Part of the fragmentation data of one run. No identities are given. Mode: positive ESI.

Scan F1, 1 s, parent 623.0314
<mz_array>269.939 287.946 289.943 290.928 291.939 331.951 333.951 351.958 353.955 373.966 393.970 413.976 415.973 455.987 457.988 475.993 477.988 478.985 540.005 541.007 558.018 623.032</mz_array>
<intensity_array>5 5 9 5 6 12 5 9 5 6 25 16 14 17 5 24 39 5 100 10 33 95</intensity_array>

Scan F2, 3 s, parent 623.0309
<mz_array>125.993 269.940 287.948 289.942 311.946 329.960 331.955 351.960 353.959 373.963 393.969 413.976 415.971 455.987 457.982 475.992 477.988 478.984 540.007 541.007 558.016 623.032</mz_array>
<intensity_array>4 5 5 7 4 4 13 8 4 5 22 12 15 21 4 18 36 5 100 8 30 88</intensity_array>

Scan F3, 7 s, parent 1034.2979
<mz_array>301.138 302.146 355.190 357.239 413.187 413.265 414.180 414.216 414.265 415.280 644.010</mz_array>
<intensity_array>12 4 4 3 9 100 4 5 37 4 6</intensity_array>

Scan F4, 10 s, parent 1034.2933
<mz_array>301.140 302.127 408.320 413.265 414.262 415.281 433.018 454.259 569.450 644.013 728.005</mz_array>
<intensity_array>13 4 4 100 25 10 3 4 4 4 4</intensity_array>

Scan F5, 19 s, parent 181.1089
<mz_array>95.052 96.025 107.056 110.073 119.054 120.043 122.071 123.072 135.056 136.039 136.083 137.089 138.056 139.095 148.038 151.098 153.058 154.081 164.088 165.068 166.049 181.107</mz_array>
<intensity_array>7 7 13 20 24 18 52 25 44 12 13 6 70 31 100 11 9 11 8 7 55 84</intensity_array>

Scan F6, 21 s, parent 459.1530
<mz_array>115.019 117.037 122.072 123.077 124.087 139.101 141.022 144.049 159.044 167.095 221.140 224.085 238.100 253.113 254.117 265.111 266.117 283.122 284.125 310.095 325.135 459.156</mz_array>
<intensity_array>7 7 78 30 7 13 7 39 9 6 5 10 6 12 7 62 5 55 16 5 6 100</intensity_array>

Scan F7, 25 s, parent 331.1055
<mz_array>113.063 122.071 123.080 137.038 137.089 139.098 150.055 151.041 151.062 152.071 166.052 167.091 169.061 182.115 183.053 188.117 206.131 208.065 223.158 226.068 265.165 331.107</mz_array>
<intensity_array>8 88 24 11 10 41 100 9 12 15 17 14 15 9 8 9 12 11 8 10 9 30</intensity_array>

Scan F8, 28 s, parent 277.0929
<mz_array>121.030 136.057 149.025 178.050 179.054 181.037 183.059 189.067 193.063 203.049 204.028 207.075 208.077 210.072 220.082 221.021 221.060 222.059 234.070 246.051 248.074 251.095</mz_array>
<intensity_array>44 14 16 25 29 15 23 58 18 30 100 59 15 14 15 25 41 14 19 31 20 57</intensity_array>

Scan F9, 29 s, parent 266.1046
<mz_array>116.013 120.012 120.996 122.072 122.987 123.080 137.049 138.022 139.097 144.048 147.076 150.056 152.057 162.025 163.023 167.090 206.045 207.121 232.067 233.084 263.088 264.095</mz_array>
<intensity_array>11 44 39 100 7 13 26 33 12 45 10 9 11 52 7 10 7 8 8 11 8 25</intensity_array>

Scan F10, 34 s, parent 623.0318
<mz_array>247.932 269.934 287.947 289.937 291.935 331.952 351.959 353.961 373.962 393.972 395.966 413.978 415.970 455.985 457.980 475.990 477.989 478.995 540.006 541.010 558.018 623.032</mz_array>
<intensity_array>6 5 7 7 6 14 13 6 7 27 5 15 14 20 7 25 40 6 100 13 32 91</intensity_array>

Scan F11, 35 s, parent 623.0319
<mz_array>287.950 289.945 290.926 311.943 329.955 331.951 351.959 353.954 373.966 393.970 411.991 413.973 415.968 455.988 457.980 475.993 477.990 478.990 540.005 541.010 558.019 623.032</mz_array>
<intensity_array>6 10 5 4 5 11 9 5 4 24 4 11 17 22 9 22 38 5 100 11 34 100</intensity_array>

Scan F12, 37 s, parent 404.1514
<mz_array>122.071 123.082 166.048 188.035 195.002 197.124 201.091 211.051 221.134 225.082 242.095 243.099 253.104 258.052 284.153 287.111 290.120 305.119 319.160 333.118 404.148</mz_array>
<intensity_array>4 5 4 3 3 4 3 3 3 4 20 5 3 3 3 22 3 3 3 3 100</intensity_array>

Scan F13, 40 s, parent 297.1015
<mz_array>96.068 110.071 122.069 123.075 130.997 137.095 138.104 139.102 163.098 165.074 166.070 199.073 207.122 219.068 237.138 238.139 249.087 262.078 279.088 281.108 295.130 297.100</mz_array>
<intensity_array>7 5 16 8 6 100 11 6 5 36 26 5 16 8 45 11 5 5 5 5 10 25</intensity_array>

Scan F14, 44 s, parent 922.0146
<mz_array>203.957 254.037 331.087 404.155 790.002 922.009</mz_array>
<intensity_array>5 5 4 12 5 100</intensity_array>

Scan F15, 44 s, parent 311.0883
<mz_array>110.072 122.071 123.077 137.082 138.059 156.085 166.051 179.094 180.090 184.076 190.051 192.061 208.059 209.061 218.014 218.039 219.048 237.081 248.049 251.152 279.076 309.087</mz_array>
<intensity_array>11 17 11 9 8 13 93 25 41 100 20 12 46 15 14 29 9 23 10 9 8 10</intensity_array>

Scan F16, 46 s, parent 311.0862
<mz_array>121.028 122.074 138.061 148.009 156.042 156.081 166.050 179.042 179.086 180.089 184.077 185.080 186.085 190.052 208.060 215.018 218.041 219.051 220.056 237.079 251.152 279.096</mz_array>
<intensity_array>14 11 6 7 7 33 100 7 8 42 84 9 7 16 43 7 29 12 14 14 14 9</intensity_array>

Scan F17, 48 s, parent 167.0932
<mz_array>100.981 109.056 110.034 110.062 120.080 122.071 134.064 138.055 139.059 139.097 140.031 141.044 142.038 148.042 150.055 167.095</mz_array>
<intensity_array>5 7 6 23 14 15 9 100 11 7 6 10 5 5 8 5</intensity_array>

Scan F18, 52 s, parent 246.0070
<mz_array>98.027 98.087 138.033 138.057 139.060 141.022 154.072 166.001 166.051 167.055 168.075 177.070 184.137 201.072 215.011 232.958</mz_array>
<intensity_array>4 4 4 41 7 4 5 4 100 11 4 4 4 4 5 4</intensity_array>

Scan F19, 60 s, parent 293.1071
<mz_array>138.063 191.057 193.047 217.058 222.069 223.079 227.120 231.063 232.083 233.068 245.082 245.131 247.067 247.111 252.076 262.086 263.094 264.075 265.088 273.087 273.124 293.106</mz_array>
<intensity_array>8 10 12 13 53 14 12 18 11 10 8 10 12 10 10 82 100 16 9 8 15 46</intensity_array>

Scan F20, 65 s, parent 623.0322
<mz_array>125.993 287.948 289.943 290.928 329.957 331.953 351.963 353.950 373.959 393.969 395.971 413.977 415.974 455.986 457.983 475.996 477.988 478.984 540.006 541.008 558.018 623.031</mz_array>
<intensity_array>5 5 9 4 5 13 9 5 4 25 4 15 14 22 5 24 39 6 100 10 34 95</intensity_array>

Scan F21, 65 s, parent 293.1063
<mz_array>106.978 130.065 146.996 150.071 163.897 166.047 175.058 193.039 222.073 223.069 227.111 228.128 231.067 232.080 245.077 252.087 261.084 262.085 263.094 264.099 273.125 293.109</mz_array>
<intensity_array>6 6 7 6 6 12 7 11 39 19 9 7 18 8 7 12 15 100 74 9 17 48</intensity_array>

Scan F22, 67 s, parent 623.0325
<mz_array>269.935 287.947 289.944 290.928 291.935 331.953 351.960 353.954 373.966 393.970 413.976 415.973 455.989 457.985 475.995 477.990 478.987 540.006 541.010 558.018 559.021 623.031</mz_array>
<intensity_array>4 6 6 6 4 10 10 5 4 20 14 11 18 7 22 39 5 96 12 27 5 100</intensity_array>

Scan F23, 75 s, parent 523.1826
<mz_array>123.057 125.109 190.053 219.068 256.061 257.060 263.076 273.083 274.061 274.088 293.058 300.923 301.025 320.129 356.196</mz_array>
<intensity_array>6 4 9 4 18 4 5 100 8 18 4 4 4 5 4</intensity_array>

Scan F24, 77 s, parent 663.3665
<mz_array>190.055 219.016 240.054 255.073 256.067 273.007 273.086 274.091 281.081 329.016 403.037 443.123</mz_array>
<intensity_array>7 6 8 5 18 8 100 16 6 6 5 5</intensity_array>

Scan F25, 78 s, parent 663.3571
<mz_array>144.041 157.085 190.051 256.056 258.061 263.075 273.083 274.081 280.054 281.093 434.121 477.107 480.090 622.042</mz_array>
<intensity_array>4 4 5 16 5 4 100 15 5 4 4 5 4 8</intensity_array>

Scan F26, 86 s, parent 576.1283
<mz_array>174.024 190.045 192.033 210.044 211.047 218.006 228.054 229.057 236.023 254.033 255.037 258.026 272.046 273.050 277.045 327.093 345.111 371.090 397.069 398.078 415.079 416.078</mz_array>
<intensity_array>4 9 6 26 5 7 45 6 12 100 13 4 33 5 7 9 20 4 16 4 43 7</intensity_array>

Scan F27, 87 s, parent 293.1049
<mz_array>120.083 192.031 193.036 209.064 210.043 211.040 222.070 223.077 226.037 227.091 228.053 231.066 235.055 252.053 254.033 261.083 262.087 263.040 263.091 264.094 273.123 293.109</mz_array>
<intensity_array>8 13 8 8 14 6 38 7 7 6 21 14 8 6 7 17 100 8 63 14 10 51</intensity_array>

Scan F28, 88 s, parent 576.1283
<mz_array>105.034 190.053 192.029 210.043 218.009 228.054 236.025 251.075 254.034 255.037 258.031 272.044 277.039 327.105 345.114 346.120 353.085 358.064 371.091 397.069 415.080 416.085</mz_array>
<intensity_array>5 12 9 32 9 60 10 4 100 8 4 39 5 14 14 6 5 6 8 17 34 10</intensity_array>

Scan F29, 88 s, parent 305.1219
<mz_array>110.071 122.067 123.071 138.079 139.045 150.059 162.057 165.951 196.059 201.055 210.045 214.070 228.055 233.065 245.105 246.110 247.112 254.027 287.096 287.124 288.103 305.123</mz_array>
<intensity_array>6 29 5 5 6 15 9 4 35 7 17 7 24 4 29 72 10 9 5 7 5 100</intensity_array>

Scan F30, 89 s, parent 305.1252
<mz_array>122.074 138.052 150.048 162.060 162.096 164.060 181.029 196.062 208.033 210.037 218.012 219.091 228.049 232.034 236.023 245.105 246.111 247.117 254.027</mz_array>
<intensity_array>50 21 9 8 10 9 11 34 9 14 9 11 43 9 12 29 100 19 21</intensity_array>

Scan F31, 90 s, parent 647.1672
<mz_array>190.057 214.018 214.040 245.059 263.003 263.068 264.060 279.061 281.079 282.068 282.089 283.081 289.053 304.093 325.073 331.089 380.115 381.111 424.118 468.105 469.114 470.020</mz_array>
<intensity_array>5 5 7 20 4 47 15 6 100 8 13 4 4 5 7 5 5 5 14 24 10 5</intensity_array>

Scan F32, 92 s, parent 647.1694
<mz_array>134.016 190.055 196.025 214.039 240.042 245.058 263.067 264.061 281.079 282.083 286.082 295.097 304.070 304.093 307.055 313.091 319.050 325.054 380.121 424.118 468.106 469.104</mz_array>
<intensity_array>3 9 4 4 3 10 54 6 100 14 4 3 4 5 5 4 3 5 5 12 19 7</intensity_array>

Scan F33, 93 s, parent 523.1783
<mz_array>162.052 190.049 255.072 256.057 257.070 273.082 274.087 281.085</mz_array>
<intensity_array>4 6 3 16 3 100 15 2</intensity_array>

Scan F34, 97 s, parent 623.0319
<mz_array>287.944 289.946 291.939 309.956 329.955 331.953 351.960 353.950 393.971 395.968 413.975 415.971 455.983 457.977 475.996 477.991 478.981 540.006 541.009 558.016 559.022 623.032</mz_array>
<intensity_array>4 6 4 5 4 12 9 4 20 7 12 14 16 6 21 37 4 100 12 29 6 84</intensity_array>

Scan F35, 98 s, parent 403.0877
<mz_array>105.034 106.036 119.054 122.067 146.993 147.044 148.017 148.048 165.090 196.037 209.049 222.075 224.030 224.075 225.033 225.113 295.103 300.036 300.081 301.027 339.110 344.069</mz_array>
<intensity_array>25 5 14 4 5 100 5 20 6 5 4 8 33 5 6 5 14 4 7 4 9 5</intensity_array>

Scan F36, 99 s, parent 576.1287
<mz_array>105.034 192.034 210.044 218.009 227.999 228.054 229.062 236.023 254.033 255.035 272.042 273.049 277.050 327.098 345.111 346.113 358.060 371.087 397.069 415.079 416.086 471.041</mz_array>
<intensity_array>4 10 24 8 3 41 3 13 100 11 29 4 5 12 19 6 4 8 13 37 6 3</intensity_array>

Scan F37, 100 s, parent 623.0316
<mz_array>269.929 287.952 289.943 291.939 329.960 331.949 333.946 351.959 353.956 393.971 413.978 415.969 455.987 457.977 475.995 477.990 478.991 540.007 541.010 558.018 559.018 623.032</mz_array>
<intensity_array>4 5 6 4 5 11 4 7 4 23 17 14 19 6 20 34 4 100 11 31 6 99</intensity_array>

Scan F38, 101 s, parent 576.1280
<mz_array>105.032 174.016 180.064 192.032 210.041 218.013 228.055 229.056 236.023 254.033 255.035 272.043 273.046 277.047 327.098 345.111 353.072 371.086 397.071 398.073 415.079 416.083</mz_array>
<intensity_array>4 3 3 5 24 9 41 4 13 100 8 27 3 5 11 16 3 6 13 4 35 7</intensity_array>

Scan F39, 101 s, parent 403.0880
<mz_array>105.036 106.035 107.040 119.032 147.044 148.047 176.020 181.099 190.054 198.053 214.039 223.093 223.793 224.029 224.094 225.079 228.061 232.049 255.063 295.101 296.108 339.090</mz_array>
<intensity_array>40 7 11 6 100 16 5 5 10 8 7 16 6 49 7 7 9 9 6 29 7 10</intensity_array>

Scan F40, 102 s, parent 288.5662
<mz_array>105.013 105.034 106.035 174.024 180.066 192.031 199.022 199.117 210.045 211.050 214.041 218.002 228.007 228.052 229.059 233.062 236.027 251.076 254.032 255.038 272.048 273.117</mz_array>
<intensity_array>14 100 6 13 6 19 6 5 61 11 8 7 8 82 17 7 8 5 67 6 18 15</intensity_array>

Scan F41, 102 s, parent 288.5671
<mz_array>105.034 106.041 174.022 180.055 192.031 193.025 199.030 210.042 211.046 214.039 215.019 215.077 228.056 229.055 233.060 236.018 251.075 253.980 254.034 255.038 272.039 273.128</mz_array>
<intensity_array>52 9 18 4 24 5 4 73 4 8 8 8 100 8 4 11 7 4 49 8 15 16</intensity_array>

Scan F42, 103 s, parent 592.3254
<mz_array>118.069 162.061 171.007 180.062 189.019 202.042 227.989 234.013 272.042 301.141 325.058 327.029 328.037 328.055 341.060 343.070 357.046 413.143 413.262 414.268 415.278 454.293</mz_array>
<intensity_array>6 5 4 4 6 4 5 4 5 31 17 9 4 4 5 8 16 5 100 23 6 3</intensity_array>

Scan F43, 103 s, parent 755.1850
<mz_array>202.054 210.050 228.052 236.024 254.035 255.038 272.042 273.048 277.047 327.098 328.103 345.113 353.077 371.092 397.071 398.069 414.961 415.079 416.085 417.084 433.096 438.092</mz_array>
<intensity_array>2 4 6 5 31 4 10 2 4 11 3 13 3 6 31 6 3 100 26 3 2 6</intensity_array>

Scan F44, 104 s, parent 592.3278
<mz_array>117.966 118.068 122.073 171.000 189.013 202.052 218.014 224.023 301.142 302.150 325.062 327.034 341.047 344.074 357.033 357.062 413.038 413.263 414.153 414.267 415.270 454.267</mz_array>
<intensity_array>3 5 3 6 5 4 3 4 27 4 10 4 4 4 6 6 3 100 3 21 8 4</intensity_array>

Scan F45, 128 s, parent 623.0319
<mz_array>125.993 269.935 289.944 290.929 309.949 331.953 351.960 353.957 393.971 395.962 413.975 415.972 455.990 457.986 475.991 477.987 478.984 540.005 541.008 558.014 559.018 623.032</mz_array>
<intensity_array>5 5 8 6 5 15 8 5 24 5 17 14 20 9 29 43 6 100 13 35 6 91</intensity_array>

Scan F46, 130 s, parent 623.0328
<mz_array>269.938 287.947 289.942 290.931 291.939 329.960 331.951 351.960 393.970 395.965 413.974 415.969 455.985 457.982 475.994 477.989 478.990 494.002 540.006 541.010 558.015 623.033</mz_array>
<intensity_array>5 5 6 8 5 5 12 11 24 5 15 13 24 7 20 38 5 5 100 12 41 99</intensity_array>

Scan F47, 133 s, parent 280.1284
<mz_array>105.012 105.035 106.038 110.070 113.076 122.064 123.061 123.080 124.034 124.077 136.067 136.091 137.079 138.067 163.082 184.067 219.066 220.082 221.136 253.113 263.084 278.195</mz_array>
<intensity_array>4 100 8 12 4 2 4 14 2 3 3 2 3 2 3 3 3 3 5 5 3 2</intensity_array>

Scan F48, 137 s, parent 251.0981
<mz_array>111.030 114.069 119.049 119.070 146.069 164.069 164.100 165.050 179.051 180.055 183.059 192.056 203.048 210.020 210.070 211.076 212.068 220.077 221.083 233.083 234.065 251.099</mz_array>
<intensity_array>4 4 10 4 5 4 4 4 28 5 16 14 5 6 100 9 5 51 8 4 4 67</intensity_array>

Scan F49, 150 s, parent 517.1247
<mz_array>104.104 110.071 123.049 123.077 124.087 126.027 133.102 149.136 184.073 221.112 221.140 234.082 236.094 237.170 249.138 253.111 254.119 281.113 282.105 303.105 349.214 410.929</mz_array>
<intensity_array>6 39 8 63 100 14 12 6 8 7 18 8 7 6 7 18 11 17 11 8 7 6</intensity_array>

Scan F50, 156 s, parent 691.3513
<mz_array>124.089 169.065 180.060 226.017 229.042 245.186 250.094 301.072 301.135 302.062 305.096 308.129 413.261 414.269 449.117 457.094 520.107 565.167 610.195 622.035</mz_array>
<intensity_array>4 4 4 4 4 4 4 100 6 11 4 7 31 9 4 4 4 4 5 9</intensity_array>

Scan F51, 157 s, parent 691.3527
<mz_array>123.070 151.086 156.083 180.044 183.140 187.102 293.064 301.075 301.146 301.945 302.075 320.061 336.138 405.193 411.120 413.193 413.264 415.023 415.280 568.214 604.245 622.023</mz_array>
<intensity_array>7 8 6 6 6 8 6 100 16 7 21 6 7 6 7 7 44 6 6 6 7 14</intensity_array>

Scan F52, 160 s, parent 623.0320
<mz_array>269.938 289.943 329.957 331.953 333.949 351.959 353.958 373.964 391.970 393.970 395.972 413.977 415.971 455.988 457.984 475.991 477.989 478.987 540.006 541.007 558.016 623.032</mz_array>
<intensity_array>5 8 5 14 5 9 5 5 5 21 5 12 12 20 7 21 36 5 100 10 31 82</intensity_array>

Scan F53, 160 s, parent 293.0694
<mz_array>136.051 154.060 195.034 196.035 197.007 197.033</mz_array>
<intensity_array>15 3 100 12 2 4</intensity_array>

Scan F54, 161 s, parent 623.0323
<mz_array>125.991 289.942 290.926 291.935 329.959 331.953 333.948 351.959 353.956 373.965 393.969 413.976 415.971 455.987 457.981 475.992 477.989 478.988 540.004 541.010 558.015 623.033</mz_array>
<intensity_array>5 8 6 4 5 13 7 9 5 5 23 18 14 23 9 25 44 6 100 14 35 98</intensity_array>

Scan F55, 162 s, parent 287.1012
<mz_array>103.049 110.075 111.045 114.006 121.021 121.065 123.072 138.091 139.095 150.056 152.090 166.048 176.028 192.060 194.086 201.026 208.135 237.051 243.082 267.056 270.075 287.104</mz_array>
<intensity_array>6 5 5 5 11 100 10 12 5 29 4 5 6 5 7 8 5 5 5 5 6 12</intensity_array>

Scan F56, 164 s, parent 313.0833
<mz_array>96.073 98.982 103.056 105.032 110.077 123.081 125.085 128.064 131.049 132.021 132.055 133.103 143.033 156.080 165.107 188.065 213.050 245.010 252.109 263.089 296.033 309.037</mz_array>
<intensity_array>3 3 42 2 3 5 2 3 100 3 13 2 4 3 3 3 2 2 2 3 2 3</intensity_array>

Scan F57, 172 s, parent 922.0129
<mz_array>168.067 169.064 177.137 226.114 243.057 248.089 291.148 299.134 301.084 314.101 352.116 363.209 375.137 376.107 442.158 469.119 570.992 588.187 620.099 721.219 789.999 922.014</mz_array>
<intensity_array>3 5 5 4 4 5 4 4 7 4 4 5 9 7 4 5 4 4 4 4 4 100</intensity_array>

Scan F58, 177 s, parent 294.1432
<mz_array>95.083 104.058 105.008 105.035 105.073 106.042 121.062 123.081 131.051 159.059 162.091 184.063 185.100 187.080 209.038 211.065 227.049 236.053 254.059 270.030 277.082 278.058</mz_array>
<intensity_array>6 6 16 100 8 6 7 7 6 11 6 7 6 6 17 6 7 7 17 5 19 21</intensity_array>

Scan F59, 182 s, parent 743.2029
<mz_array>103.060 129.066 131.052 169.060 177.033 199.076 200.067 211.017 231.044 235.025 245.060 257.080 265.034 277.111 288.068 299.097 329.113 355.078 363.104 421.085 668.162 743.206</mz_array>
<intensity_array>12 11 65 11 37 11 14 11 100 26 12 13 17 15 18 15 24 23 12 13 16 11</intensity_array>

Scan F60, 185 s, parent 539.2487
<mz_array>122.072 123.077 126.056 149.099 161.097 163.118 164.058 182.066 255.175 257.191 267.171 269.184 285.186 303.203 327.190 333.205 334.209 345.205 346.204 347.224 363.188 539.254</mz_array>
<intensity_array>5 8 6 7 11 7 5 5 7 5 14 5 7 9 11 100 26 37 13 17 6 6</intensity_array>

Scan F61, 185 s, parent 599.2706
<mz_array>122.067 124.079 129.068 131.050 132.053 164.031 164.073 165.076 169.102 175.126 182.054 182.081 204.062 249.095 253.114 259.109 260.090 264.030 277.117 281.105 323.111 421.193</mz_array>
<intensity_array>15 12 30 76 20 8 66 13 8 9 19 100 8 7 9 7 14 7 19 11 11 8</intensity_array>

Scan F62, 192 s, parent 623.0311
<mz_array>269.936 287.947 289.945 291.938 329.960 331.953 351.960 353.953 393.967 395.961 413.974 415.974 420.118 455.984 457.982 475.993 477.988 540.004 541.010 558.015 559.013 623.030</mz_array>
<intensity_array>4 4 6 5 5 12 9 6 22 5 11 12 4 15 7 20 37 97 13 31 4 100</intensity_array>

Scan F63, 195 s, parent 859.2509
<mz_array>254.071 262.038 280.048 281.056 298.059 337.069 379.132 397.143 405.113 423.124 449.101 450.104 451.107 467.111 468.116 469.118 476.195 490.125 491.131</mz_array>
<intensity_array>4 3 26 3 6 3 6 12 2 12 61 13 3 100 25 4 3 6 2</intensity_array>

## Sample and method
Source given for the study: animalia
MS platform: maXis
Preparation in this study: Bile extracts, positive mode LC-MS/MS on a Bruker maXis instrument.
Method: positive mode LC-MS/MS, maXis
Material: bile
Data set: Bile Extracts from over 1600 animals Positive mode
